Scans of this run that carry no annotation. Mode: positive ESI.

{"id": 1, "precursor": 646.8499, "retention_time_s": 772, "ions": [[630.3668,95],[629.3664,198],[628.3651,315],[611.3553,216],[610.3545,477],[593.3499,187],[592.3417,251],[575.3390,57],[574.3333,142],[504.2751,59],[489.2817,70],[486.2639,97],[475.2321,97],[474.2294,174],[468.2554,59],[456.2171,148],[438.2101,74],[428.2260,87],[416.2242,86],[414.2067,66],[412.2270,79],[410.2161,104],[398.2115,100],[387.2173,58],[386.2142,118],[372.1982,69],[369.2047,61],[368.2028,135],[307.2050,81],[288.1440,58],[278.1206,158],[268.1378,96],[266.1196,89],[251.1290,220],[250.1257,999],[248.1124,62]]}

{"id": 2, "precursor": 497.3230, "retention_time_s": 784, "ions": [[495.2671,42],[479.3351,56],[478.3281,288],[447.7613,52],[419.2570,44],[402.1964,71],[401.1932,148],[313.2716,146],[258.1094,165],[185.0769,110],[184.0737,999]]}

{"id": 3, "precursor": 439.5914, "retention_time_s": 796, "ions": [[422.2756,364],[421.2727,953],[403.2623,464],[353.2095,757],[315.1935,355],[293.2260,784],[285.1482,383],[265.1955,732],[263.1806,408],[261.1629,392],[253.1933,389],[251.1777,442],[249.1640,794],[239.1797,576],[237.1645,455],[235.1496,482],[227.1444,402],[225.1644,757],[224.1538,411],[223.1485,999],[221.1315,654],[215.1801,389],[213.1639,757],[211.1481,816],[209.1325,682],[208.1243,349],[207.1183,396],[201.1625,679],[199.1480,697],[197.1310,632],[195.1159,445],[187.1476,482],[185.1333,595],[183.1184,361],[175.1498,367],[173.1332,380]]}

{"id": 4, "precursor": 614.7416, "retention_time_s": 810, "ions": [[599.3397,35],[598.3396,84],[597.3421,239],[596.3387,764],[579.3311,86],[578.3256,210],[560.3176,65],[462.2121,48],[461.2171,139],[460.2130,524],[443.2086,82],[442.2051,265],[430.2062,37],[424.1909,27],[414.2075,65],[396.1982,44],[384.1984,35],[372.1998,71],[358.1792,32],[332.1646,28],[311.2023,58],[296.1298,45],[283.2055,30],[279.1236,59],[278.1202,284],[269.1367,51],[268.1360,325],[267.1265,35],[266.1205,34],[251.1282,184],[250.1261,999],[227.1448,31],[222.1319,54],[193.0850,34],[189.1265,55],[159.1174,27]]}

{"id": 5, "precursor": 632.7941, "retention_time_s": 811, "ions": [[616.3528,36],[615.3520,104],[614.3495,278],[598.3420,60],[597.3419,235],[596.3395,564],[580.3320,22],[579.3302,58],[578.3281,126],[560.3163,51],[462.2156,35],[461.2167,117],[460.2143,449],[443.2072,74],[442.2036,245],[430.2017,27],[414.2087,48],[396.1971,21],[384.1976,38],[372.1988,45],[370.1830,30],[354.1871,30],[311.1998,35],[297.1342,21],[296.1317,52],[283.2055,24],[279.1243,33],[278.1206,235],[269.1393,38],[268.1369,245],[267.1277,33],[266.1205,84],[252.1234,32],[251.1290,182],[250.1264,999],[222.1313,24]]}

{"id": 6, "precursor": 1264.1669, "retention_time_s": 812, "ions": [[617.3522,27],[616.3521,107],[615.3527,352],[614.3505,999],[599.3419,12],[598.3414,39],[597.3421,183],[596.3390,470],[579.3321,11],[578.3269,22],[461.2154,11],[460.2129,48],[278.1197,10],[250.1260,17]]}

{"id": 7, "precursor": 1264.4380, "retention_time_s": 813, "ions": [[633.3638,17],[632.3599,52],[617.3513,23],[616.3511,110],[615.3527,436],[614.3503,999],[599.3417,16],[598.3400,45],[597.3414,154],[596.3392,390],[578.3282,21],[560.3163,11],[461.2165,12],[460.2141,36],[278.1226,12],[250.1253,24]]}

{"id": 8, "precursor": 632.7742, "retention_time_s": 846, "ions": [[614.3484,87],[598.3428,72],[597.3412,266],[596.3399,668],[580.3293,56],[579.3320,247],[578.3280,437],[560.3181,205],[542.3078,87],[495.4745,54],[461.2164,63],[460.2134,155],[442.2034,115],[430.2037,103],[412.1945,54],[402.2084,55],[400.1938,126],[384.2000,60],[382.1816,49],[373.2024,58],[372.1981,156],[370.1807,78],[358.1828,65],[355.1917,58],[354.1885,197],[296.1310,72],[293.1894,48],[278.1203,260],[268.1365,107],[267.1279,78],[266.1208,155],[251.1288,170],[250.1259,999],[248.1103,58],[189.1288,75],[161.1326,47]]}

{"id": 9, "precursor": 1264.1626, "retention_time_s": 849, "ions": [[636.5252,28],[633.3597,29],[632.3604,31],[616.3518,63],[615.3517,260],[614.3486,633],[599.3448,33],[598.3423,124],[597.3416,405],[596.3378,999],[580.3348,25],[579.3344,59],[578.3289,153],[560.3169,40],[460.2104,26],[278.1216,36],[250.1241,32]]}

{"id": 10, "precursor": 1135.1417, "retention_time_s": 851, "ions": [[636.5325,40],[617.3521,25],[616.3521,88],[615.3537,236],[614.3498,587],[599.3412,71],[598.3413,145],[597.3425,369],[596.3397,999],[593.4782,31],[579.3325,70],[578.3289,150],[561.3198,46],[560.3184,48],[542.3074,43],[495.4730,42],[418.2044,37],[400.1967,41],[354.1877,25],[278.1232,33],[250.1237,42]]}

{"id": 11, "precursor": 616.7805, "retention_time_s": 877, "ions": [[600.3586,93],[599.3579,271],[598.3555,607],[582.3469,31],[581.3461,90],[580.3439,198],[563.3378,35],[562.3342,86],[544.3235,55],[462.2316,48],[446.2207,68],[445.2231,272],[444.2193,999],[428.2143,25],[427.2126,115],[426.2089,404],[408.1985,49],[398.2145,53],[373.2032,37],[372.1978,100],[358.1838,47],[354.1889,46],[322.1458,29],[320.1313,28],[304.1362,24],[296.1307,65],[279.1233,34],[278.1206,167],[269.1402,52],[268.1360,270],[267.1268,49],[266.1208,106],[251.1288,141],[250.1260,876],[177.0918,37],[165.1276,27]]}

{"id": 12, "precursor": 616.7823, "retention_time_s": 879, "ions": [[600.3570,75],[599.3570,234],[598.3547,654],[581.3487,115],[580.3441,339],[563.3359,82],[562.3339,130],[544.3218,83],[463.2315,47],[454.2376,49],[446.2144,99],[445.2227,326],[444.2197,983],[428.2036,63],[427.2112,116],[426.2102,270],[408.1988,83],[398.2137,99],[388.1928,59],[372.1995,94],[358.1803,52],[354.1886,91],[304.1355,47],[296.1307,59],[279.1253,58],[278.1203,161],[277.1965,44],[269.1417,45],[268.1361,310],[267.1246,44],[266.1204,96],[251.1272,144],[250.1259,999],[240.1074,45],[222.1328,50],[177.0909,64]]}

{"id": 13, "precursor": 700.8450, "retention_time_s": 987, "ions": [[661.5333,147],[660.5289,158],[635.1589,59],[561.5163,112],[560.5092,488],[559.5067,999],[540.5117,57],[395.2570,53],[306.2769,119],[280.2664,80],[279.2669,74]]}

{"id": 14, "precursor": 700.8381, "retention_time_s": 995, "ions": [[661.5359,98],[660.5317,339],[650.5090,53],[636.5374,63],[636.4965,52],[634.5162,46],[622.5123,65],[561.5128,97],[560.5110,362],[559.5076,999],[558.5223,57],[540.5076,45],[339.3213,42],[307.2807,52],[306.2766,56],[263.2400,68]]}

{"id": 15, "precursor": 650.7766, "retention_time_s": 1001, "ions": [[634.1639,40],[512.5108,48],[511.4964,124],[510.4927,387],[509.4922,999],[496.4773,43],[495.4782,68],[337.2633,53],[268.2627,85]]}

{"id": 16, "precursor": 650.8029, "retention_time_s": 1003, "ions": [[634.5135,33],[511.4946,122],[510.4951,403],[509.4915,999],[496.4792,54],[495.4743,42],[426.2973,54],[383.2527,74],[354.1922,36],[315.1602,37],[314.1674,29],[313.1668,204],[311.1678,46],[283.2625,31],[268.2628,68]]}

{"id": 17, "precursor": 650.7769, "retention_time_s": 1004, "ions": [[636.5320,24],[635.5175,25],[511.4979,74],[510.4945,441],[509.4913,999],[496.4781,22],[495.4749,35],[383.2549,34],[355.1956,20],[354.1911,20],[339.2835,19],[331.1783,32],[315.1621,44],[314.1669,27],[313.1671,165],[311.1658,40],[310.1667,26],[285.2790,24],[283.2630,23],[268.2635,88],[267.2690,22],[257.2462,31],[211.2434,30]]}

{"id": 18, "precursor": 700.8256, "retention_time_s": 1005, "ions": [[561.5145,101],[560.5096,485],[559.5056,999],[558.5222,57],[510.4941,48],[509.4924,164],[407.2211,42],[405.2147,63],[306.2785,59],[304.3014,60],[279.2681,65],[263.2356,50],[261.2619,44]]}

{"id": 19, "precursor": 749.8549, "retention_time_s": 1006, "ions": [[729.5515,231],[715.5381,108],[662.5370,201],[661.5327,168],[660.5286,565],[650.5106,260],[636.5294,191],[634.5065,168],[602.4920,116],[601.4940,318],[600.4814,469],[599.4761,999],[597.4073,139],[588.5335,193],[588.4956,141],[459.2705,195],[417.2503,170],[309.2202,195]]}

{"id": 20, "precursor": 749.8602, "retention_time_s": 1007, "ions": [[729.5497,178],[717.5341,175],[661.5361,373],[660.5296,590],[659.2295,208],[651.5154,168],[650.5062,274],[605.5725,277],[602.4968,303],[601.4850,277],[600.4814,636],[599.4793,999],[597.4108,247],[579.7054,227],[459.2653,231],[257.2470,185]]}

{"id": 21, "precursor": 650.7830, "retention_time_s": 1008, "ions": [[647.4893,23],[634.5089,27],[511.4976,99],[510.4941,405],[509.4916,999],[495.4755,46],[383.2525,36],[313.1639,33],[283.2636,34],[269.2664,43],[268.2617,105],[257.2434,26],[211.2418,30],[207.2112,26]]}

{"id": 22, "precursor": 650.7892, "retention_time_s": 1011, "ions": [[602.0305,21],[511.4979,85],[510.4946,383],[509.4919,999],[495.4784,37],[383.2553,37],[285.2799,38],[268.2633,134],[267.2664,28],[226.2258,21],[225.2219,30],[211.2419,37]]}

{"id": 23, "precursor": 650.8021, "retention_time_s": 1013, "ions": [[636.5316,27],[512.5010,19],[511.4982,105],[510.4943,364],[509.4916,999],[426.2982,22],[384.2518,18],[383.2543,44],[283.2639,26],[269.2654,29],[268.2638,50],[243.2347,18],[211.2430,21],[169.1954,18]]}

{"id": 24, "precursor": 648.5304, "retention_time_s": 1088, "ions": [[645.4980,43],[623.5156,70],[622.5161,213],[606.4923,79],[605.4878,99],[602.4572,48],[511.4985,52],[510.4944,365],[509.4911,999],[383.2535,72],[279.2701,57],[269.2830,48],[268.2613,43]]}

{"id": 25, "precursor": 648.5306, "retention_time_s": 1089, "ions": [[648.5300,76],[623.5168,86],[622.5126,193],[606.4944,40],[605.4904,98],[510.4966,199],[509.4913,999],[509.2607,33],[495.4733,42],[426.2969,40],[383.2501,42],[286.2814,44],[285.2784,33],[279.2714,52],[269.2848,45],[268.2623,80]]}

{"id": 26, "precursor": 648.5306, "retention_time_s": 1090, "ions": [[623.5186,124],[622.5155,285],[606.4874,40],[605.4893,151],[510.4938,290],[509.4925,999],[414.2658,46],[391.2814,83],[383.2553,78],[365.2428,53],[283.2668,46],[281.2808,51],[270.2864,47],[269.2845,71],[268.2632,60]]}

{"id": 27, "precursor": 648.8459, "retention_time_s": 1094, "ions": [[623.5172,116],[622.5161,293],[606.4916,82],[605.4899,159],[511.4989,77],[510.4965,292],[509.4909,999],[383.2547,61],[285.2795,53],[279.2681,58],[269.2837,174],[241.2566,59],[235.2384,50]]}

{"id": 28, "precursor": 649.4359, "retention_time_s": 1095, "ions": [[623.5148,109],[622.5154,403],[607.4832,68],[606.4902,91],[605.4865,350],[511.4989,90],[510.4934,372],[509.4909,999],[395.2542,58],[383.2579,75],[285.2776,74],[279.2704,54],[270.2871,59],[269.2838,161]]}

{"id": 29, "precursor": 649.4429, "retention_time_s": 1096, "ions": [[624.5212,47],[623.5179,147],[622.5151,335],[606.4930,129],[605.4908,139],[511.4994,118],[510.4920,431],[509.4910,999],[507.4774,75],[395.2548,58],[383.2547,76],[285.2784,52],[270.2908,93],[269.2824,149],[268.2628,85],[211.2439,50]]}

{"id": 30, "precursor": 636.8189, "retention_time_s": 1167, "ions": [[622.5128,65],[595.4962,96],[594.4935,333],[593.4886,981],[496.5169,57],[495.5117,141],[384.2624,53],[383.2563,207],[365.2446,109],[338.2764,58],[337.2741,152],[335.2607,57],[286.2776,79],[285.2785,434],[270.2870,270],[269.2841,999],[241.2518,94],[227.2412,57],[211.2435,73],[180.0419,78]]}

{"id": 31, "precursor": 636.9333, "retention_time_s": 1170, "ions": [[623.5246,44],[599.5038,57],[595.4968,99],[594.4927,297],[593.4881,498],[507.3991,47],[496.5125,67],[495.5145,167],[384.2603,78],[383.2553,314],[365.2447,110],[337.2733,139],[286.2819,89],[285.2786,290],[270.2881,259],[269.2837,999],[241.2538,49],[211.2431,74],[180.0432,50]]}

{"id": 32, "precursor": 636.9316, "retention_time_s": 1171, "ions": [[623.5273,37],[622.5118,43],[600.5076,52],[599.5081,39],[595.4938,89],[594.4916,247],[593.4893,517],[496.5149,44],[495.5115,105],[384.2565,69],[383.2555,218],[365.2444,63],[338.2787,80],[337.2717,272],[286.2836,68],[285.2794,363],[271.2911,55],[270.2872,260],[269.2836,999],[267.2694,44],[242.2480,48],[211.2410,108],[180.0393,41],[173.0249,57]]}

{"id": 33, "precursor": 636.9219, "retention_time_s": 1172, "ions": [[622.5156,36],[600.5035,31],[599.4992,31],[595.4908,41],[594.4914,286],[593.4893,464],[507.4040,35],[496.5157,40],[495.5132,65],[384.2571,82],[383.2544,158],[365.2435,64],[338.2786,58],[337.2748,169],[335.2553,30],[313.2749,29],[293.2077,35],[286.2836,53],[285.2783,309],[270.2861,298],[269.2844,999],[241.2523,81],[227.2377,45],[211.2424,64]]}

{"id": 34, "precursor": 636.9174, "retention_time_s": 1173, "ions": [[622.5145,54],[595.4913,73],[594.4926,360],[593.4887,615],[496.5169,82],[495.5135,112],[384.2603,80],[383.2562,196],[367.2438,42],[365.2435,111],[338.2766,77],[337.2726,198],[313.2726,44],[293.2087,59],[286.2819,86],[285.2785,274],[270.2863,144],[269.2835,999],[255.2747,40],[241.2534,68],[211.2421,112],[180.0415,65],[169.1933,42]]}

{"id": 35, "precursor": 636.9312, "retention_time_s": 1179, "ions": [[622.5161,43],[605.4792,38],[595.4946,74],[594.4935,246],[593.4879,565],[496.5164,64],[495.5126,80],[384.2552,75],[383.2552,200],[367.2519,48],[365.2459,115],[341.3079,47],[337.2704,32],[313.2733,60],[303.2869,32],[286.2833,81],[285.2795,461],[271.2881,45],[270.2885,178],[269.2840,999],[241.2540,71],[227.2391,45],[212.2475,36],[211.2426,64],[180.0414,37],[173.0233,37]]}

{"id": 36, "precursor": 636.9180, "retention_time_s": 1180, "ions": [[622.5123,51],[605.4702,42],[595.4924,70],[594.4904,257],[593.4894,520],[495.5104,133],[384.2589,46],[383.2552,216],[366.2501,43],[365.2432,133],[337.2759,70],[313.2737,46],[293.2123,57],[286.2833,59],[285.2777,319],[271.2918,36],[270.2872,268],[269.2842,999],[242.2566,55],[241.2540,64],[227.2359,32],[211.2419,94],[180.0404,92],[173.0231,58],[169.1971,36]]}

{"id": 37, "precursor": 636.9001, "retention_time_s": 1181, "ions": [[595.4965,76],[594.4921,286],[593.4889,813],[496.5112,36],[495.5121,80],[384.2585,66],[383.2564,253],[365.2456,150],[337.2698,46],[313.2740,54],[286.2836,81],[285.2785,268],[270.2861,228],[269.2836,999],[267.2664,39],[242.2578,33],[241.2533,50],[211.2433,113],[180.0414,38]]}

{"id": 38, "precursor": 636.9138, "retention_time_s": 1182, "ions": [[622.5162,43],[605.4685,45],[594.4929,238],[593.4892,741],[496.5167,67],[495.5108,66],[384.2549,118],[383.2561,200],[365.2450,73],[286.2822,132],[285.2789,283],[270.2863,202],[269.2839,999],[241.2529,88],[211.2413,68],[180.0429,43],[173.0204,39]]}

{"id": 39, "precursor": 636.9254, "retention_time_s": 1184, "ions": [[623.5219,33],[622.5178,34],[595.4946,32],[594.4904,198],[593.4904,534],[496.5185,40],[495.5125,104],[384.2598,58],[383.2541,251],[366.2446,40],[365.2450,101],[339.3229,38],[293.2128,33],[286.2811,90],[285.2782,398],[271.2885,37],[270.2865,238],[269.2839,999],[267.2680,46],[241.2519,68],[211.2441,41],[180.0426,41],[173.0200,45]]}

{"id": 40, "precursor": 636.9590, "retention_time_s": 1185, "ions": [[595.4958,84],[594.4915,252],[593.4891,630],[495.5133,96],[384.2586,56],[383.2548,240],[366.2506,36],[365.2448,72],[313.2730,62],[287.2903,35],[286.2809,64],[285.2786,307],[270.2877,250],[269.2835,999],[267.2663,58],[241.2516,69],[211.2418,56],[169.1945,40]]}

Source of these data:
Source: Sorangium cellulosum
Acquired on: maXis 4G
Study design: Method development for SPL-MS2, a data acquisition approach for LC-MS2 of myxobacterial extracts, compared with standard auto-MS2. Two Sorangium cellulosum strains were grown in several media, and extracts pooled from three biological replicates were measured in technical triplicate, together with medium blanks.
Extract: culture extract
Method: SPL-MS2
Strain: So ceGT47
Medium: M medium
Data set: Sorangium cellulosum So ce38 and So ceGT47, various media, auto-MS2 and SPL-MS2
Tags: myxobacteria, Sorangium cellulosum, SPL-MS2
MassIVE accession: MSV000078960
